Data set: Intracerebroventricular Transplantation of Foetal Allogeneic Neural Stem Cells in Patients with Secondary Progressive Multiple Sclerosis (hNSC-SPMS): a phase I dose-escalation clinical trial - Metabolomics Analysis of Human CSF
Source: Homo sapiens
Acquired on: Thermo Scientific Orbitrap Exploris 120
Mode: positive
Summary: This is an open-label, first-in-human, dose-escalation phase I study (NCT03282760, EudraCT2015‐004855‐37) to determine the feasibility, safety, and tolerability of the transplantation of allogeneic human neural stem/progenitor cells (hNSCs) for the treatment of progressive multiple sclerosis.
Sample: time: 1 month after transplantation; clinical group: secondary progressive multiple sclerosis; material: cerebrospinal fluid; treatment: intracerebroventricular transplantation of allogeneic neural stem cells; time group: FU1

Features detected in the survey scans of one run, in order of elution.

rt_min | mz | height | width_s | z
3.69 | 83.0605 | 3.7e5 | 2 | -
3.69 | 535.1706 | 3.2e5 | 2 | -
3.69 | 322.0778 | 3.1e5 | 4 | -
3.69 | 357.0670 | 2.3e5 | 4 | -
3.69 | 167.0554 | 2.2e5 | 3 | -
3.69 | 85.0761 | 1.8e5 | 2 | -
3.69 | 851.1729 | 1.6e5 | 4 | -
3.69 | 301.0586 | 1.6e5 | 2 | -
3.69 | 505.1052 | 1.3e5 | 4 | -
3.69 | 149.0449 | 1.2e5 | 3 | -
3.69 | 300.0612 | 1.1e5 | 4 | -
3.69 | 728.1618 | 1.0e5 | 2 | -
3.69 | 415.0365 | 9.7e4 | 4 | -
3.69 | 250.0556 | 5.0e4 | 2 | -
3.69 | 801.1582 | 1.6e5 | 3 | -
3.69 | 920.1604 | 8.7e4 | 4 | -
3.70 | 261.1309 | 1.3e5 | 12 | -
3.70 | 374.0976 | 1.1e5 | 4 | -
3.70 | 551.1651 | 9.2e4 | 1 | -
3.70 | 601.4288 | 3.0e5 | 2 | 1
3.71 | 145.9855 | 6.4e5 | 3 | -
3.71 | 229.1410 | 9.4e4 | 1 | -
3.71 | 88.0758 | 8.2e4 | 11 | -
3.71 | 523.1334 | 6.5e4 | 3 | -
3.71 | 766.1644 | 8.0e4 | 1 | -
3.72 | 557.4027 | 3.7e5 | 2 | 1
3.72 | 103.9555 | 3.7e5 | 2 | -
3.72 | 552.4476 | 1.0e5 | 2 | -
3.72 | 732.2239 | 8.5e4 | 2 | -
3.72 | 83.0605 | 3.4e5 | 1 | -
3.72 | 87.0918 | 3.4e5 | 2 | -
3.72 | 777.1366 | 2.2e5 | 1 | -
3.72 | 153.1135 | 1.1e5 | 2 | -
3.72 | 597.1166 | 7.4e4 | 1 | -
3.72 | 101.1074 | 6.2e4 | 2 | -
3.72 | 114.0735 | 5.9e4 | 2 | -
3.72 | 734.2234 | 5.2e4 | 1 | -
3.73 | 80.0495 | 6.8e5 | 23 | -
3.73 | 746.1541 | 1.1e5 | 1 | 1
3.73 | 779.1352 | 9.1e4 | 2 | -
3.73 | 808.2244 | 6.8e4 | 2 | 1
3.73 | 912.1976 | 6.4e4 | 1 | -
3.73 | 925.2715 | 5.6e4 | 4 | -
3.73 | 508.4211 | 5.3e4 | 2 | -
3.73 | 745.1540 | 1.3e5 | 2 | -
3.74 | 513.3765 | 5.6e5 | 2 | 1
3.74 | 931.2025 | 1.3e5 | 4 | 1
3.74 | 110.5218 | 1.1e5 | 2 | -
3.75 | 103.9555 | 4.9e5 | 2 | -
3.75 | 469.3501 | 3.4e5 | 2 | 1
3.75 | 590.2672 | 1.8e5 | 2 | 1
3.75 | 100.1123 | 6.0e4 | 4 | -
3.76 | 336.3262 | 2.2e5 | 3 | 1
3.76 | 130.1591 | 1.8e5 | 13 | -
3.76 | 243.9417 | 7.1e4 | 1 | -
3.76 | 186.9810 | 5.4e4 | 2 | -
3.76 | 651.2176 | 6.7e4 | 1 | -
3.77 | 87.0918 | 2.3e5 | 2 | -
3.77 | 790.2482 | 1.3e5 | 4 | -
3.77 | 781.0537 | 8.7e4 | 2 | -
3.77 | 483.3659 | 8.3e4 | 2 | -
3.77 | 124.0871 | 4.2e5 | 2 | -
3.77 | 585.2713 | 4.0e5 | 2 | 1
3.77 | 794.5678 | 3.8e5 | 2 | 2
3.77 | 83.0605 | 3.8e5 | 1 | -
3.77 | 101.0712 | 1.5e5 | 2 | -
3.77 | 629.2347 | 1.1e5 | 2 | -
3.77 | 150.1277 | 1.0e5 | 9 | -
3.77 | 293.2087 | 1.0e5 | 2 | -
3.77 | 353.2664 | 1.0e5 | 2 | -
3.77 | 828.5608 | 9.4e4 | 2 | 2
3.77 | 321.2400 | 8.4e4 | 2 | -
3.77 | 383.2042 | 8.3e4 | 3 | -
3.77 | 944.5576 | 7.7e4 | 2 | 1
3.77 | 897.5533 | 7.6e4 | 2 | 2
3.77 | 799.5776 | 7.1e4 | 2 | -
3.77 | 474.9402 | 7.0e4 | 2 | -
3.77 | 307.1880 | 6.7e4 | 2 | -
3.77 | 912.6843 | 6.5e4 | 2 | -
3.77 | 127.0867 | 6.4e4 | 3 | -
3.77 | 819.5748 | 6.3e4 | 2 | 2
3.77 | 943.5479 | 5.9e4 | 2 | -
3.77 | 607.2533 | 5.8e4 | 2 | -
3.77 | 883.5391 | 5.1e4 | 1 | -
3.77 | 335.2194 | 5.0e4 | 4 | -
3.78 | 216.9227 | 5.6e5 | 1 | -
3.78 | 707.1696 | 4.0e5 | 4 | 1
3.78 | 876.5709 | 3.6e5 | 2 | 1
3.78 | 420.8851 | 2.9e5 | 1 | -
3.78 | 352.8976 | 2.5e5 | 2 | -
3.78 | 782.0616 | 2.3e5 | 2 | -
3.78 | 488.8727 | 2.3e5 | 1 | -
3.78 | 556.8603 | 2.3e5 | 1 | -
3.78 | 783.0691 | 2.1e5 | 3 | 1
3.78 | 218.9197 | 1.7e5 | 1 | -
3.78 | 795.2038 | 1.7e5 | 3 | 1
3.78 | 820.5828 | 1.7e5 | 2 | 2
3.78 | 918.5424 | 1.6e5 | 2 | 1
3.78 | 692.8350 | 1.4e5 | 1 | -
3.78 | 624.8477 | 1.4e5 | 1 | -
